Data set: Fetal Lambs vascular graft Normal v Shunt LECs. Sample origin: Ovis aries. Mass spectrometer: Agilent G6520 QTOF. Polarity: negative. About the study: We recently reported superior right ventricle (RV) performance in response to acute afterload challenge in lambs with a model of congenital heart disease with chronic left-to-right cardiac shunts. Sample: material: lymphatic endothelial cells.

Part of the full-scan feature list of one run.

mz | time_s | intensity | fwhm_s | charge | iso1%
441.042 | 757 | 2.3e3 | 44 | - | -
285.998 | 757 | 2.1e3 | 19 | - | -
847.038 | 757 | 1.9e3 | 9 | - | -
654.406 | 757 | 1.9e3 | 23 | - | -
772.445 | 757 | 1.8e3 | 8 | - | -
707.395 | 757 | 1.7e3 | 11 | - | -
588.011 | 757 | 1.7e3 | 6 | - | -
399.949 | 757 | 1.7e3 | 8 | - | -
633.492 | 757 | 1.6e3 | 7 | - | -
624.970 | 757 | 1.6e3 | 11 | - | -
739.466 | 757 | 1.6e3 | 7 | - | -
551.056 | 757 | 1.5e3 | 5 | - | -
793.356 | 757 | 1.5e3 | 24 | - | -
707.972 | 757 | 1.5e3 | 10 | - | -
888.870 | 758 | 3.2e3 | 14 | - | -
452.937 | 758 | 2.6e3 | 28 | - | -
263.024 | 758 | 2.5e3 | 11 | - | -
336.114 | 758 | 2.5e3 | 13 | - | -
547.007 | 758 | 2.3e3 | 11 | - | -
994.835 | 758 | 2.0e3 | 24 | - | -
740.375 | 758 | 1.7e3 | 15 | - | -
259.131 | 758 | 1.5e3 | 13 | - | -
760.372 | 758 | 1.5e3 | 24 | - | -
432.937 | 759 | 2.8e3 | 23 | - | -
601.425 | 759 | 2.3e3 | 13 | - | -
281.062 | 760 | 4.8e3 | 14 | 2 | 35
737.845 | 760 | 2.4e3 | 18 | - | -
242.965 | 760 | 1.9e3 | 12 | - | -
322.100 | 760 | 1.7e3 | 11 | - | -
697.850 | 761 | 4.9e3 | 33 | - | -
1015.744 | 761 | 3.3e3 | 9 | - | -
803.818 | 761 | 3.2e3 | 36 | - | -
737.837 | 761 | 2.3e3 | 8 | - | -
479.003 | 761 | 2.3e3 | 15 | - | -
376.106 | 761 | 1.7e3 | 13 | - | -
304.038 | 761 | 1.6e3 | 17 | - | -
410.409 | 761 | 1.6e3 | 37 | - | -
442.077 | 761 | 1.5e3 | 17 | - | -
654.002 | 761 | 1.5e3 | 8 | - | -
443.392 | 762 | 2.5e3 | 16 | - | -
329.091 | 762 | 1.7e3 | 12 | - | -
526.904 | 762 | 1.7e3 | 6 | - | -
518.980 | 762 | 1.7e3 | 6 | - | -
843.809 | 762 | 1.6e3 | 13 | - | -
387.030 | 763 | 3.3e3 | 48 | - | -
222.034 | 763 | 2.6e3 | 27 | - | -
327.999 | 763 | 2.5e3 | 27 | - | -
539.923 | 764 | 1.8e3 | 35 | - | -
221.016 | 765 | 4.1e3 | 18 | - | -
116.072 | 765 | 3.0e3 | 20 | - | -
433.963 | 765 | 2.3e3 | 11 | - | -
574.997 | 765 | 1.7e3 | 20 | - | -
530.974 | 765 | 1.5e3 | 7 | - | -
288.008 | 766 | 3.0e3 | 12 | - | -
199.071 | 766 | 2.9e3 | 30 | - | -
264.047 | 766 | 2.9e3 | 8 | - | -
343.010 | 766 | 2.8e3 | 31 | - | -
393.971 | 766 | 2.8e3 | 13 | - | -
1029.762 | 766 | 1.7e3 | 11 | - | -
498.898 | 766 | 1.7e3 | 15 | - | -
499.936 | 767 | 2.6e3 | 10 | - | -
923.794 | 767 | 2.5e3 | 10 | - | -
393.967 | 767 | 2.3e3 | 13 | - | -
605.901 | 767 | 1.8e3 | 8 | - | -
329.989 | 767 | 1.6e3 | 11 | - | -
378.920 | 768 | 2.6e3 | 21 | - | -
540.907 | 768 | 2.4e3 | 54 | - | -
285.154 | 768 | 1.8e3 | 18 | - | -
598.960 | 768 | 1.5e3 | 6 | - | -
171.075 | 769 | 3.8e3 | 23 | - | -
382.997 | 769 | 2.5e3 | 36 | - | -
456.242 | 770 | 1.9e3 | 22 | - | -
189.038 | 770 | 1.6e3 | 9 | - | -
333.064 | 771 | 4.8e3 | 10 | - | -
277.039 | 771 | 2.3e3 | 13 | - | -
554.939 | 771 | 2.1e3 | 28 | - | -
153.064 | 772 | 2.4e3 | 22 | - | -
594.929 | 772 | 1.8e3 | 33 | - | -
660.903 | 772 | 1.7e3 | 21 | - | -
319.051 | 773 | 4.3e3 | 37 | - | -
277.036 | 773 | 2.6e3 | 15 | - | -
561.008 | 773 | 1.5e3 | 6 | - | -
507.014 | 774 | 2.1e3 | 21 | - | -
448.974 | 774 | 2.0e3 | 25 | - | -
192.999 | 774 | 2.0e3 | 27 | - | -
996.009 | 774 | 2.0e3 | 26 | - | -
143.101 | 774 | 1.7e3 | 14 | - | -
253.077 | 775 | 3.6e3 | 33 | - | -
479.011 | 775 | 2.6e3 | 8 | - | -
132.085 | 775 | 2.2e3 | 26 | - | -
335.076 | 775 | 1.6e3 | 34 | - | -
570.966 | 777 | 1.8e3 | 39 | - | -
205.048 | 777 | 1.6e3 | 23 | - | -
269.011 | 777 | 1.5e3 | 8 | - | -
706.994 | 777 | 1.5e3 | 81 | - | -
436.962 | 778 | 1.9e3 | 44 | - | -
203.056 | 779 | 3.5e3 | 42 | - | -
711.299 | 779 | 2.8e3 | 72 | - | -
401.050 | 779 | 2.8e3 | 51 | - | -
349.096 | 779 | 2.4e3 | 36 | - | -
